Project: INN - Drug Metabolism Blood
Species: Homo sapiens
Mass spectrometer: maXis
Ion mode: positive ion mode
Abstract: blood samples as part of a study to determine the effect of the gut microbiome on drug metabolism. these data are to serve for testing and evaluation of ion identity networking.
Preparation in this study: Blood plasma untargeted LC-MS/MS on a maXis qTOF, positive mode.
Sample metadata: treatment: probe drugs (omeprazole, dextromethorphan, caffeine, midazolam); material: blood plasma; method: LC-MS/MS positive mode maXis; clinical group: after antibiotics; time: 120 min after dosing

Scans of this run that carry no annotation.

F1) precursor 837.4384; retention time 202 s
| m/z | rel. int. |
|---|---|
| 343.208 | 100 |
| 328.225 | 38 |
| 427.289 | 34 |
| 215.137 | 31 |
| 187.144 | 22 |
| 344.211 | 13 |
| 185.165 | 12 |
| 240.097 | 10 |
| 216.139 | 10 |
| 277.114 | 9 |
| 489.271 | 8 |
| 120.079 | 8 |
| 188.147 | 8 |
| 357.179 | 8 |

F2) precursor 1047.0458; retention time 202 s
| m/z | rel. int. |
|---|---|
| 343.209 | 100 |
| 215.138 | 55 |
| 328.219 | 40 |
| 1047.055 | 35 |
| 344.204 | 29 |
| 927.273 | 24 |
| 187.147 | 21 |
| 192.966 | 20 |
| 257.133 | 20 |
| 845.122 | 18 |
| 274.092 | 17 |
| 329.238 | 16 |
| 247.145 | 15 |
| 366.193 | 15 |

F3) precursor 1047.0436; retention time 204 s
| m/z | rel. int. |
|---|---|
| 343.209 | 100 |
| 1047.048 | 66 |
| 328.222 | 24 |
| 277.114 | 22 |
| 215.139 | 21 |
| 704.425 | 18 |
| 987.943 | 17 |
| 803.495 | 16 |
| 274.107 | 14 |
| 344.208 | 14 |
| 159.092 | 12 |
| 427.289 | 12 |
| 428.297 | 12 |
| 574.361 | 12 |

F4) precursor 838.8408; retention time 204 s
| m/z | rel. int. |
|---|---|
| 343.208 | 100 |
| 215.140 | 46 |
| 187.143 | 34 |
| 328.222 | 27 |
| 344.210 | 13 |
| 427.291 | 13 |
| 217.134 | 13 |
| 376.184 | 12 |
| 272.171 | 12 |
| 329.229 | 10 |
| 254.158 | 8 |
| 120.081 | 8 |
| 216.139 | 8 |
| 428.299 | 8 |

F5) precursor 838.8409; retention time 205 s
| m/z | rel. int. |
|---|---|
| 343.207 | 100 |
| 215.137 | 28 |
| 187.142 | 27 |
| 328.222 | 26 |
| 344.209 | 21 |
| 245.129 | 12 |
| 427.290 | 11 |
| 376.186 | 10 |
| 216.140 | 8 |
| 326.177 | 7 |
| 277.118 | 6 |
| 574.363 | 6 |
| 428.294 | 6 |
| 399.307 | 5 |

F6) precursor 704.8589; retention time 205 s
| m/z | rel. int. |
|---|---|
| 644.013 | 100 |
| 645.019 | 32 |
| 215.137 | 21 |
| 343.213 | 19 |
| 315.203 | 14 |
| 542.263 | 12 |
| 570.820 | 12 |
| 227.125 | 11 |
| 699.368 | 11 |
| 318.825 | 10 |
| 326.180 | 10 |
| 539.043 | 9 |
| 612.694 | 9 |
| 473.240 | 9 |

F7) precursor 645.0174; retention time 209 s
| m/z | rel. int. |
|---|---|
| 645.023 | 100 |
| 317.143 | 54 |
| 168.112 | 52 |
| 413.312 | 51 |
| 585.161 | 46 |
| 134.998 | 45 |
| 294.880 | 44 |
| 219.037 | 43 |
| 436.844 | 43 |
| 642.318 | 43 |
| 463.851 | 38 |
| 174.134 | 36 |
| 414.299 | 36 |
| 431.314 | 36 |

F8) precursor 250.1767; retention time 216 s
| m/z | rel. int. |
|---|---|
| 250.175 | 100 |
| 163.032 | 13 |
| 233.116 | 11 |
| 122.987 | 10 |
| 225.038 | 8 |

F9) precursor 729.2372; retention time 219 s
| m/z | rel. int. |
|---|---|
| 517.154 | 100 |
| 499.143 | 31 |
| 518.159 | 28 |
| 500.147 | 11 |
| 269.047 | 6 |
| 519.156 | 5 |
| 323.078 | 5 |
| 287.059 | 3 |

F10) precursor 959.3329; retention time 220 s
| m/z | rel. int. |
|---|---|
| 517.153 | 100 |
| 499.143 | 36 |
| 518.156 | 29 |
| 729.238 | 13 |
| 500.146 | 9 |
| 730.239 | 6 |
| 519.157 | 5 |
| 269.047 | 3 |

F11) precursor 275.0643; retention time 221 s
| m/z | rel. int. |
|---|---|
| 275.068 | 100 |
| 256.264 | 20 |
| 146.174 | 13 |
| 230.248 | 11 |
| 106.086 | 10 |
| 200.174 | 10 |
| 256.160 | 6 |
| 91.990 | 5 |
| 208.184 | 5 |

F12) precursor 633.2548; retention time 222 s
| m/z | rel. int. |
|---|---|
| 633.254 | 100 |
| 299.137 | 32 |
| 429.161 | 13 |
| 300.145 | 12 |
| 427.145 | 9 |
| 382.657 | 8 |
| 203.078 | 8 |
| 205.103 | 7 |
| 328.141 | 7 |
| 448.932 | 7 |
| 574.221 | 7 |
| 534.928 | 5 |
| 224.091 | 5 |
| 244.123 | 5 |

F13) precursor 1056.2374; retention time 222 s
| m/z | rel. int. |
|---|---|
| 1056.251 | 100 |
| 786.649 | 43 |
| 367.240 | 40 |
| 916.063 | 38 |
| 967.757 | 30 |
| 235.110 | 29 |
| 1050.643 | 28 |
| 834.343 | 27 |
| 953.925 | 26 |
| 920.606 | 25 |
| 701.140 | 24 |
| 276.174 | 22 |
| 583.225 | 22 |
| 712.828 | 22 |

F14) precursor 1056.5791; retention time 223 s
| m/z | rel. int. |
|---|---|
| 1056.568 | 100 |
| 1048.029 | 22 |
| 925.495 | 21 |
| 1035.098 | 19 |
| 204.086 | 13 |
| 1040.072 | 12 |
| 413.177 | 11 |
| 329.154 | 11 |
| 823.859 | 11 |
| 754.845 | 10 |
| 815.465 | 9 |
| 205.090 | 9 |
| 450.297 | 9 |
| 835.892 | 9 |

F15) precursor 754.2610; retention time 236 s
| m/z | rel. int. |
|---|---|
| 584.266 | 100 |
| 299.138 | 45 |
| 450.124 | 18 |
| 585.266 | 15 |
| 286.129 | 12 |
| 601.125 | 11 |
| 703.860 | 10 |
| 300.137 | 10 |
| 736.236 | 9 |
| 80.949 | 8 |
| 468.110 | 8 |
| 152.011 | 7 |
| 486.843 | 7 |
| 450.084 | 7 |

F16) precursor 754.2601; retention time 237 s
| m/z | rel. int. |
|---|---|
| 584.264 | 100 |
| 299.138 | 100 |
| 450.112 | 45 |
| 585.267 | 37 |
| 286.134 | 29 |
| 468.130 | 28 |
| 586.266 | 18 |
| 300.140 | 17 |
| 452.105 | 15 |
| 222.158 | 11 |
| 605.003 | 10 |
| 709.008 | 9 |
| 707.812 | 9 |
| 224.096 | 9 |

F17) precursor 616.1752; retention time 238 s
| m/z | rel. int. |
|---|---|
| 616.181 | 100 |
| 229.917 | 83 |
| 393.970 | 70 |
| 539.998 | 53 |
| 243.168 | 45 |
| 556.791 | 41 |
| 294.958 | 40 |
| 476.006 | 40 |
| 604.217 | 40 |
| 438.907 | 39 |
| 247.991 | 37 |
| 290.009 | 37 |
| 388.214 | 37 |
| 328.982 | 36 |

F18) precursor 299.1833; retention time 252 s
| m/z | rel. int. |
|---|---|
| 299.183 | 100 |
| 282.277 | 10 |
| 182.159 | 8 |
| 195.030 | 6 |
| 239.121 | 6 |
| 253.173 | 5 |
| 234.963 | 3 |

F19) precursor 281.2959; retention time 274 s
| m/z | rel. int. |
|---|---|
| 281.295 | 100 |
| 81.074 | 15 |
| 127.146 | 12 |
| 183.130 | 12 |
| 113.094 | 11 |
| 228.976 | 8 |
| 178.885 | 8 |
| 166.127 | 6 |
| 198.214 | 6 |
| 247.211 | 5 |

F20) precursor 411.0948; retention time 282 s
| m/z | rel. int. |
|---|---|
| 411.094 | 100 |
| 123.117 | 12 |
| 301.283 | 11 |
| 310.304 | 11 |
| 373.237 | 10 |
| 84.047 | 10 |
| 391.298 | 10 |
| 119.084 | 9 |
| 275.201 | 9 |
| 367.003 | 9 |
| 261.042 | 7 |
| 233.186 | 6 |
| 365.841 | 6 |
| 259.171 | 6 |

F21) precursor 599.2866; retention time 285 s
| m/z | rel. int. |
|---|---|
| 313.156 | 100 |
| 341.304 | 38 |
| 299.142 | 26 |
| 267.280 | 19 |
| 596.391 | 17 |
| 563.282 | 15 |
| 313.128 | 15 |
| 342.318 | 13 |
| 566.224 | 12 |
| 335.073 | 12 |
| 593.527 | 12 |
| 429.868 | 11 |
| 314.157 | 11 |
| 406.175 | 10 |

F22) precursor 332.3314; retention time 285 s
| m/z | rel. int. |
|---|---|
| 332.326 | 100 |
| 241.280 | 13 |
| 244.156 | 12 |
| 95.085 | 10 |
| 330.326 | 9 |
| 168.864 | 7 |
| 240.271 | 7 |
| 120.080 | 4 |

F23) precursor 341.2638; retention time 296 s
| m/z | rel. int. |
|---|---|
| 341.264 | 100 |
| 293.022 | 12 |
| 304.910 | 11 |
| 258.065 | 10 |
| 163.075 | 9 |
| 324.212 | 8 |
| 242.118 | 7 |
| 240.046 | 5 |

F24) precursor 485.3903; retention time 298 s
| m/z | rel. int. |
|---|---|
| 402.357 | 100 |
| 331.268 | 87 |
| 472.358 | 78 |
| 326.280 | 74 |
| 404.736 | 70 |
| 99.947 | 65 |
| 271.234 | 65 |
| 299.258 | 65 |
| 448.880 | 65 |
| 253.219 | 63 |
| 293.234 | 63 |
| 145.099 | 61 |
| 153.128 | 61 |
| 377.276 | 59 |

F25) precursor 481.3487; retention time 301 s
| m/z | rel. int. |
|---|---|
| 481.351 | 100 |
| 339.252 | 24 |
| 479.332 | 17 |
| 307.253 | 12 |
| 99.081 | 10 |
| 423.323 | 9 |
| 277.219 | 9 |
| 479.204 | 8 |
| 429.326 | 8 |
| 166.139 | 8 |
| 337.235 | 8 |
| 229.197 | 7 |
| 344.228 | 7 |
| 419.324 | 6 |

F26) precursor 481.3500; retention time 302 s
| m/z | rel. int. |
|---|---|
| 481.347 | 100 |
| 339.249 | 17 |
| 102.065 | 14 |
| 165.124 | 12 |
| 478.401 | 11 |
| 479.327 | 10 |
| 333.256 | 10 |
| 183.097 | 9 |
| 247.243 | 8 |
| 307.251 | 8 |
| 343.259 | 8 |
| 167.111 | 8 |
| 478.317 | 8 |
| 161.131 | 8 |

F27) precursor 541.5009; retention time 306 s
| m/z | rel. int. |
|---|---|
| 541.499 | 100 |
| 523.488 | 10 |
| 517.297 | 7 |
| 537.937 | 7 |
| 522.415 | 6 |
| 322.204 | 6 |
| 131.087 | 6 |
| 371.178 | 6 |
| 507.317 | 6 |
| 520.429 | 6 |
| 447.228 | 6 |
| 382.199 | 5 |
| 387.178 | 5 |
| 282.149 | 5 |

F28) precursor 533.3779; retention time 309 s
| m/z | rel. int. |
|---|---|
| 531.367 | 100 |
| 533.373 | 26 |
| 497.320 | 17 |
| 531.421 | 16 |
| 380.213 | 13 |
| 389.341 | 13 |
| 209.133 | 12 |
| 263.134 | 12 |
| 346.882 | 12 |
| 433.373 | 12 |
| 79.053 | 11 |
| 375.340 | 11 |
| 479.357 | 11 |
| 291.840 | 11 |

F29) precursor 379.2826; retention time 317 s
| m/z | rel. int. |
|---|---|
| 379.279 | 100 |
| 377.321 | 67 |
| 337.197 | 19 |
| 337.169 | 11 |
| 338.178 | 11 |
| 349.164 | 10 |
| 125.060 | 10 |
| 193.162 | 9 |
| 361.315 | 9 |
| 376.312 | 9 |
| 222.225 | 9 |
| 341.800 | 8 |
| 137.135 | 8 |
| 189.007 | 7 |

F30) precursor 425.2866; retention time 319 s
| m/z | rel. int. |
|---|---|
| 425.287 | 100 |
| 189.149 | 9 |
| 101.063 | 8 |
| 95.084 | 8 |
| 252.989 | 7 |
| 111.119 | 7 |
| 387.164 | 7 |
| 289.211 | 7 |
| 385.270 | 7 |
| 388.328 | 7 |
| 407.371 | 6 |
| 423.352 | 6 |
| 325.297 | 6 |
| 235.244 | 6 |
